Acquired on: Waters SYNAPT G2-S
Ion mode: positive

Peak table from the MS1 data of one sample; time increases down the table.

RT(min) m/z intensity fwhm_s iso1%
0.09 367.1864 1.5e3 16 -
0.09 297.2640 9.0e2 9 -
0.11 509.2883 1.1e3 6 -
0.11 401.2971 1.0e3 5 -
0.13 509.2995 9.3e2 11 -
0.13 485.3277 8.8e2 10 -
0.13 451.2492 7.8e2 5 -
0.15 221.1709 1.2e3 14 -
0.15 265.1258 9.6e2 12 -
0.16 490.3821 1.0e3 13 -
0.16 280.0334 7.4e2 11 -
0.16 257.1206 6.6e2 14 -
0.18 319.1611 1.3e3 21 -
0.18 751.4524 1.1e3 6 -
0.18 275.1311 9.8e2 29 -
0.18 432.3033 9.8e2 13 -
0.18 379.2016 9.2e2 8 -
0.18 256.0321 8.5e2 27 -
0.18 729.4373 8.1e2 8 -
0.20 383.1094 1.5e3 17 -
0.20 367.2886 1.2e3 14 -
0.20 455.2484 1.1e3 14 -
0.20 594.4035 1.1e3 14 -
0.20 291.1088 8.9e2 9 -
0.20 191.0543 8.8e2 10 -
0.20 643.3812 8.6e2 10 -
0.20 242.0214 8.4e2 13 -
0.20 567.3368 8.4e2 14 -
0.20 367.2378 7.9e2 8 -
0.20 411.1264 7.9e2 10 -
0.20 353.1070 7.6e2 22 -
0.20 188.0843 7.3e2 8 -
0.20 561.3241 6.4e2 10 -
0.21 438.2720 1.5e3 13 -
0.21 298.9828 1.1e3 19 -
0.21 307.1402 1.0e3 8 -
0.21 527.2039 9.3e2 8 -
0.21 210.1280 8.5e2 10 -
0.21 271.1897 8.5e2 14 -
0.21 132.1132 8.1e2 11 -
0.21 613.3809 8.0e2 14 -
0.21 286.9711 7.6e2 23 -
0.21 551.3898 7.2e2 5 -
0.21 309.1919 7.0e2 13 -
0.21 406.2534 6.7e2 5 -
0.23 506.3447 1.2e3 7 -
0.23 669.3641 9.7e2 9 -
0.23 379.1677 9.2e2 18 -
0.23 340.2057 8.9e2 14 -
0.23 174.0298 8.7e2 28 -
0.23 249.1307 8.3e2 22 -
0.23 335.1884 7.9e2 10 -
0.23 130.0971 7.3e2 7 -
0.25 219.0349 1.5e3 19 -
0.25 543.3083 9.3e2 10 -
0.25 476.3330 7.3e2 9 -
0.25 717.4236 7.2e2 18 -
0.25 349.2640 7.0e2 15 -
0.25 238.0110 6.5e2 14 -
0.27 281.1991 1.6e3 7 -
0.27 525.3210 1.4e3 6 -
0.27 219.0434 1.3e3 14 -
0.27 619.3685 1.2e3 8 -
0.27 467.1384 1.1e3 25 -
0.27 261.1317 9.7e2 20 -
0.27 295.1551 8.5e2 16 -
0.27 414.3026 7.0e2 6 -
0.27 152.0543 6.8e2 14 -
0.27 542.3181 6.1e2 12 -
0.28 331.2167 1.2e3 22 -
0.28 227.1055 9.6e2 15 -
0.28 663.3856 8.4e2 13 -
0.28 121.9676 6.9e2 20 -
0.28 527.1979 6.8e2 9 -
0.28 263.1823 6.1e2 8 -
0.28 213.0603 5.3e2 5 -
0.30 499.2733 7.4e2 18 -
0.30 307.1583 6.5e2 15 -
0.30 279.2157 6.3e2 6 -
0.30 614.4212 4.9e2 12 -
0.32 353.2543 1.4e3 8 -
0.32 293.2302 7.8e2 9 -
0.32 333.2291 7.4e2 10 -
0.32 241.0880 5.0e2 12 -
0.33 479.2796 9.2e2 9 -
0.33 321.2313 8.7e2 6 -
0.33 336.0897 4.4e2 5 -
0.35 471.3163 7.8e2 12 -
0.37 263.1237 8.9e2 10 -
0.37 293.2029 8.2e2 10 -
0.37 275.2198 8.1e2 22 -
0.37 392.2208 6.7e2 4 -
0.39 265.1991 8.0e2 15 -
0.39 303.1704 6.0e2 5 -
0.39 358.2938 5.9e2 6 -
0.39 236.1531 5.4e2 8 -
0.40 309.1555 9.1e2 13 -
0.40 335.2501 7.6e2 10 -
0.40 265.1279 6.7e2 9 -
0.40 307.1164 5.9e2 12 -
0.40 307.2473 5.5e2 10 -
0.42 300.1883 1.2e3 19 -
0.44 553.3187 7.3e2 9 -
0.44 429.3504 5.1e2 6 -
0.45 335.1527 1.5e3 10 -
0.45 454.2521 1.0e3 16 -
0.45 285.1566 9.5e2 12 -
0.45 542.3065 6.8e2 8 -
0.47 487.2905 6.8e2 12 -
0.49 633.3862 9.6e2 13 -
0.49 359.0549 9.2e2 12 -
0.49 503.2442 8.2e2 10 -
0.49 209.1283 7.7e2 6 -
0.49 333.2012 7.6e2 11 -
0.49 289.1646 6.4e2 7 -
0.51 219.0384 1.3e3 8 -
0.51 307.1531 9.4e2 9 -
0.51 317.2705 7.1e2 8 -
0.51 242.0240 4.1e2 7 -
0.52 263.0022 8.9e2 22 -
0.52 195.1156 8.1e2 28 -
0.52 221.1724 7.1e2 7 -
0.52 241.0481 6.5e2 10 -
0.52 188.0834 5.5e2 9 -
0.54 322.1618 8.7e2 14 -
0.54 393.1163 8.3e2 5 -
0.56 462.3065 8.7e2 7 -
0.57 414.3034 1.1e3 12 -
0.57 295.1511 9.5e2 8 -
0.75 280.1210 6.2e2 8 -
0.76 309.2365 1.4e3 5 -
0.76 221.1705 1.3e3 16 -
0.76 305.2690 1.3e3 19 -
0.76 267.1791 1.3e3 10 -
0.76 110.0806 1.3e3 5 -
0.76 179.1209 9.5e2 14 -
0.76 317.1983 8.8e2 15 -
0.76 272.2813 7.7e2 16 -
0.76 249.2049 7.0e2 14 -
0.76 269.1216 7.0e2 4 -
0.76 295.1405 5.7e2 15 -
0.76 132.1133 4.4e2 7 -
0.76 157.5884 4.3e2 10 -
0.76 385.2600 4.1e2 9 -
0.76 283.1726 3.8e2 6 -
0.78 249.1676 1.5e3 13 -
0.78 323.1509 1.4e3 10 -
0.78 469.3537 9.5e2 12 -
0.78 323.2521 9.2e2 12 -
0.78 184.0380 8.8e2 13 -
0.78 152.0549 8.5e2 19 -
0.78 315.1588 8.3e2 4 -
0.78 330.0812 6.9e2 5 -
0.78 279.2168 6.2e2 13 -
0.78 215.1413 5.9e2 5 -
0.78 255.1780 5.7e2 5 -
0.78 253.1589 5.6e2 7 -
0.78 279.2515 5.0e2 11 -
0.78 169.0984 4.5e2 9 -
0.78 325.1899 4.1e2 5 -
0.78 121.9684 4.0e2 10 -
0.78 268.1622 3.9e2 6 -
0.80 143.0493 1.3e3 15 -
0.80 194.0399 9.5e2 15 -
0.80 261.1312 9.5e2 14 -
0.80 289.1644 9.1e2 11 -
0.80 295.2494 8.2e2 6 -
0.80 279.2207 5.7e2 11 -
0.80 293.1383 5.1e2 14 -
0.80 255.1418 4.9e2 7 -
0.80 319.2167 4.3e2 7 -
0.80 259.1182 4.2e2 10 -
0.80 333.3081 4.2e2 5 -
0.81 313.0992 1.2e3 10 -
0.81 241.0206 9.7e2 7 -
0.81 321.1928 7.3e2 12 -
0.81 442.3388 6.8e2 13 -
0.81 199.1107 6.5e2 14 -
0.81 307.2503 6.3e2 9 -
0.81 319.2858 5.3e2 11 -
0.81 267.1716 5.2e2 9 -
0.81 455.3459 4.8e2 8 -
0.81 347.0256 4.4e2 5 -
0.81 191.1422 3.8e2 8 -
0.83 307.1568 6.8e2 10 -
0.83 247.1863 6.4e2 14 -
0.83 333.2289 5.4e2 13 -
0.83 402.3872 4.6e2 14 -
0.83 351.1294 3.9e2 7 -
0.83 306.1838 3.5e2 5 -
0.83 274.2442 3.2e2 6 -
0.83 197.1698 3.2e2 6 -
0.85 363.2027 5.7e2 13 -
0.85 177.1052 5.0e2 13 -
0.85 231.1914 5.0e2 8 -
0.85 150.0268 4.8e2 6 -
0.85 289.2008 4.7e2 12 -
0.85 345.1942 4.6e2 14 -
0.85 356.0746 4.5e2 8 -
0.85 620.4558 4.3e2 7 -
